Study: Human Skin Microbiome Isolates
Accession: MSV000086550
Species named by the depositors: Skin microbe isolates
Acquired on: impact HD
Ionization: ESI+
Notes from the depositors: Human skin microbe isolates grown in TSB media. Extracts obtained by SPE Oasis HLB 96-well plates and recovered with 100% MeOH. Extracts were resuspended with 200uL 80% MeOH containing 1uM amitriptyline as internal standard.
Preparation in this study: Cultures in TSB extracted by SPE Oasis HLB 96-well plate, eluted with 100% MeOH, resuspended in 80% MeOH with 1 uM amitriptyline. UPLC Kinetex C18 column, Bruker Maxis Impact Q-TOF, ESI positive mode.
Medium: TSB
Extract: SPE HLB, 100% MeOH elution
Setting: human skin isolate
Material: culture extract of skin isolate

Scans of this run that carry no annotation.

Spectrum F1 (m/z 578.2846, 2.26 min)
**Intense** 217.1158; 229.1382; 331.1513; 376.1823; 428.2080
**Moderate** 70.0297; 120.0197; 120.0533; 185.0718; 203.0834; 226.1020; 230.1415; 245.1131; 259.0603; 268.1161; 312.1809; 332.1176; 350.1287; 358.1710; 429.2118; 514.2834; 575.2811

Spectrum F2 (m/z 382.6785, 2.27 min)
**Intense** 167.0593; 183.1286; 195.0572; 196.0415; 217.1159; 244.1501; 286.1631
**Moderate** 70.0297; 102.0247; 129.0760; 130.0600; 147.0883; 169.1112; 178.0286; 185.0720; 197.1096; 211.1259; 226.1386; 229.1382; 245.1528; 259.0604; 264.1208

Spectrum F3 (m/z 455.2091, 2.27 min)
**Intense** 215.1214
**Moderate** 70.0296; 216.1244
**Faint** 84.0112; 86.0640; 129.0758; 167.0595; 169.1118; 195.0564; 213.0686; 245.0977

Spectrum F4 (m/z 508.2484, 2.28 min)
**Intense** 110.0423; 227.0972; 508.2478
**Moderate** 86.0639; 209.0853; 391.2014; 419.1975
**Faint** 111.0454; 156.0536; 166.0391; 228.0999; 392.2044; 420.2003; 437.2077

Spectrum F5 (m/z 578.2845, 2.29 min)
**Intense** 217.1151; 229.1381; 331.1514; 376.1820; 428.2082
**Moderate** 70.0298; 120.0203; 120.0531; 185.0716; 203.0840; 226.1021; 230.1410; 245.1132; 259.0601; 268.1167; 312.1807; 332.1176; 350.1288; 358.1705; 429.2112; 514.2841; 575.2811

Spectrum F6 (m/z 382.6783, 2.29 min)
**Intense** 167.0594; 183.1286; 195.0570; 196.0414; 217.1159; 244.1501; 286.1633
**Moderate** 70.0296; 129.0759; 130.0597; 147.0887; 169.1119; 178.0287; 185.0718; 189.1035; 197.1095; 211.1260; 213.0691; 226.1382; 229.1386; 245.1530; 259.0600

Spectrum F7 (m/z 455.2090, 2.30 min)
**Intense** 215.1212
**Moderate** 70.0298; 216.1248
**Faint** 84.0115; 129.0758; 167.0600; 169.1119; 195.0575; 213.0689; 245.0974

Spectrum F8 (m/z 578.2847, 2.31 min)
**Intense** 229.1383; 428.2081
**Moderate** 70.0297; 120.0200; 120.0530; 185.0716; 203.0842; 217.1149; 226.1015; 230.1411; 245.1133; 259.0606; 267.1208; 268.1160; 312.1810; 331.1515; 332.1172; 350.1288; 358.1709; 376.1821; 429.2112; 514.2847

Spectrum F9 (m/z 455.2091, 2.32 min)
**Intense** 215.1213
**Moderate** 70.0296; 216.1247
**Faint** 84.0114; 86.0636; 167.0597; 169.1115; 195.0573; 213.0696

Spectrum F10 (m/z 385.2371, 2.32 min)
**Intense** 70.0297; 147.0886; 167.0594; 183.1286; 195.0571; 196.0414; 217.1160; 244.1500; 286.1635
**Moderate** 84.0115; 84.0479; 110.0424; 120.0532; 129.0758; 130.0599; 169.1117; 178.0293; 185.0720; 211.1261; 213.0687; 226.1382; 264.1206

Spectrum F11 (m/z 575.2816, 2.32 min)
**Intense** 217.1129; 229.1382; 428.2084
**Moderate** 70.0296; 120.0201; 120.0530; 185.0717; 203.0839; 226.1020; 245.1130; 259.0605; 268.1162; 312.1812; 314.1601; 331.1516; 332.1174; 350.1289; 358.1711; 376.1819; 429.2113; 514.2839; 575.2798

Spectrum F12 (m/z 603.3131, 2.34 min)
**Intense** 244.1141
**Moderate** 147.0523; 169.1116; 197.1093; 245.1170; 603.3133
**Faint** 70.0298; 136.0504; 215.1218; 227.0862; 233.1125; 261.1096; 360.1830; 407.1863; 504.2421

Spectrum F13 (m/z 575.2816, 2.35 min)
**Intense** 217.1091; 229.1384; 314.1600; 331.1516; 428.2086
**Moderate** 70.0299; 120.0532; 185.0719; 203.0844; 226.1020; 235.1025; 245.1132; 259.0603; 266.1110; 268.1162; 312.1811; 332.1179; 350.1295; 363.1696; 376.1829; 514.2847; 575.2805

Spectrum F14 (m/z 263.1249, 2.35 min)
**Intense** 120.0532
**Moderate** 103.0243; 116.0424
**Faint** 70.0297; 121.0563; 135.0662

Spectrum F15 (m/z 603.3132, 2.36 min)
**Intense** 244.1139
**Moderate** 147.0524; 169.1119; 197.1093; 245.1169; 603.3126
**Faint** 70.0300; 136.0501; 227.0860; 233.1122; 261.1094; 360.1837; 407.1859; 504.2416

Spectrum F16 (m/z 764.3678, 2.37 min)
**Intense** 217.1162; 244.1504; 277.0721; 488.2832; 700.3677; 764.3671
**Moderate** 196.0411; 259.0610; 489.2862; 521.2039; 701.3710
**Faint** 213.0692; 215.1216; 226.1387; 245.1139; 245.1538; 310.1287; 374.1299; 391.2275; 493.2087; 682.3561; 746.3577

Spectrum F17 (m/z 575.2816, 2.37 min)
**Intense** 120.0530; 217.1077; 229.1383; 230.0971; 245.1131; 314.1601; 331.1513; 376.1819; 428.2083
**Moderate** 70.0296; 185.0718; 215.1214; 226.1021; 235.1026; 266.1107; 312.1806; 332.1178; 350.1289; 363.1690; 429.2112; 514.2845; 575.2809

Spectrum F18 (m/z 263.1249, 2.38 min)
**Intense** 120.0531
**Moderate** 103.0243; 116.0425
**Faint** 70.0297; 121.0568; 135.0663

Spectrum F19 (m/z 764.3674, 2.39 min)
**Intense** 217.1161; 244.1506; 277.0725; 488.2836; 700.3681; 764.3674
**Moderate** 196.0413; 226.1388; 259.0609; 489.2867; 521.2043; 701.3712
**Faint** 213.0695; 218.1193; 245.1138; 245.1539; 310.1293; 391.2283; 475.1971; 493.2085; 682.3564; 746.3564

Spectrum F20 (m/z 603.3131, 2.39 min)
**Intense** 244.1140
**Moderate** 147.0522; 169.1118; 197.1095; 245.1171; 603.3134
**Faint** 70.0298; 136.0502; 227.0867; 233.1124; 261.1094; 360.1829; 407.1858; 504.2414

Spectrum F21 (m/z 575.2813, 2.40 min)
**Intense** 70.0297; 120.0531; 215.1216; 217.1052; 226.1021; 230.0971; 231.0997; 245.1133; 314.1600; 331.1513; 428.2083
**Moderate** 110.0422; 216.1247; 218.1151; 229.1384; 235.1029; 243.1208; 244.1187; 266.1106; 363.1692; 429.2112; 575.2813

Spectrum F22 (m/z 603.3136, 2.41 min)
**Intense** 244.1140
**Moderate** 147.0523; 169.1120; 197.1094; 245.1171; 407.1862; 603.3128
**Faint** 136.0503; 227.0861; 233.1126; 261.1094; 360.1834; 504.2421

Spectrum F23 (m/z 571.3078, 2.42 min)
**Intense** 215.1214; 230.0971
**Moderate** 70.0297; 213.0691; 217.1142; 231.1000; 243.1187; 331.1511; 428.2079
**Faint** 120.0531; 133.0348; 197.1093; 216.1246; 226.1024; 244.1195; 245.1129; 314.1601; 329.1724

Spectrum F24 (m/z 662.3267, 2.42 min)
**Intense** 203.0838; 244.1138; 306.1086; 391.2017
**Moderate** 136.0502; 147.0523; 217.1009; 229.1024; 245.1170; 249.0828; 300.1436; 307.1115; 314.1600; 392.2052; 419.1975; 435.2191; 662.3265
**Faint** 221.0857; 227.0865; 350.1264; 366.1577; 420.1991

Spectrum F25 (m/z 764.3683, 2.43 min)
**Intense** 217.1134; 244.1143; 244.1501; 277.0723; 314.1603; 488.2826; 700.3670; 762.3522; 764.3671
**Moderate** 196.0400; 226.1376; 233.1111; 245.1120; 245.1537; 259.0618; 331.1517; 332.1368; 489.2853; 521.2048; 603.3123; 698.3483; 701.3694

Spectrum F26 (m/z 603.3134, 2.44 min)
**Intense** 244.1139
**Moderate** 147.0521; 169.1118; 197.1094; 245.1171; 603.3132
**Faint** 70.0297; 136.0502; 227.0859; 233.1124; 261.1093; 360.1832; 407.1861; 504.2419

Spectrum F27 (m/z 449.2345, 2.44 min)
**Intense** 279.1208
**Moderate** 70.0296; 110.0423; 143.0931; 280.1239
**Faint** 120.0533; 129.0755; 136.0501; 182.0606; 233.1119

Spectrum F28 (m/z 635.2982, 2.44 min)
**Intense** 136.0502; 181.0765; 215.1213; 244.1138; 292.1171; 341.1726
**Moderate** 209.0737; 267.1027; 275.0897; 342.1758; 421.1659
**Faint** 118.0582; 147.0521; 203.0983; 216.1242; 245.1172; 258.0939; 293.1195; 326.1602; 328.1553; 344.1721; 392.1574

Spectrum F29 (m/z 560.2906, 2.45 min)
**Intense** 203.0842; 217.1009; 231.0813
**Moderate** 218.1042
**Faint** 70.0298; 86.0639; 232.0842; 330.1926

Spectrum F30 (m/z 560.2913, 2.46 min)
**Intense** 203.0843; 217.1009; 231.0814
**Moderate** 218.1040
**Faint** 70.0298; 86.0638; 204.0870; 232.0845; 330.1919
